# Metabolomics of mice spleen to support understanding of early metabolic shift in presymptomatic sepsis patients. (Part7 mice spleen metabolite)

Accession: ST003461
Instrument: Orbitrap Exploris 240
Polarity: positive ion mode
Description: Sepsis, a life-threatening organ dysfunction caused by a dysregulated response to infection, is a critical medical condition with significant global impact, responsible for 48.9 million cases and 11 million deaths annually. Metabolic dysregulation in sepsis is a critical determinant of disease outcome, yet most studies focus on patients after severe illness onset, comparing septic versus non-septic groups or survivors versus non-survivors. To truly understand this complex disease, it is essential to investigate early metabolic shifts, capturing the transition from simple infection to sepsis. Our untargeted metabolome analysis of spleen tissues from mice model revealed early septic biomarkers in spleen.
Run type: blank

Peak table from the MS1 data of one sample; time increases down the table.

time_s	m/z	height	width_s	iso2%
770	246.243	6.3e4	7	-
771	477.301	9.5e4	99	-
771	347.125	7.2e4	14	-
771	168.102	6.7e4	28	-
771	278.246	5.8e4	11	-
771	503.799	5.6e4	5	-
771	270.279	5.5e4	8	-
771	152.107	5.0e4	7	-
772	472.780	8.9e4	174	-
772	608.386	8.1e4	7	-
772	804.490	7.2e4	5	-
772	233.175	6.7e4	7	-
772	197.117	6.4e4	3	-
772	193.122	8.0e4	99	-
772	528.768	6.7e4	13	-
772	196.126	6.2e4	14	-
772	256.300	6.0e4	12	-
772	73.969	5.8e4	16	-
772	647.561	4.9e4	5	-
773	193.970	7.7e4	44	-
773	445.120	7.6e4	5	-
773	587.868	5.9e4	14	-
773	481.891	5.5e4	14	-
773	133.960	5.3e4	9	-
774	327.078	8.3e4	67	-
774	380.337	7.7e4	16	-
774	279.232	7.4e4	38	-
774	684.203	6.5e4	10	-
774	760.463	6.1e4	8	-
774	132.102	5.9e4	15	-
774	452.395	3.0e5	13	-
774	579.362	7.8e4	26	-
774	98.079	7.4e4	61	-
774	522.597	5.7e4	16	-
775	304.261	2.9e5	6	-
775	408.368	1.7e5	11	-
775	139.075	7.2e4	29	-
775	565.855	5.8e4	10	-
775	166.086	5.2e4	7	-
776	672.526	1.2e5	7	-
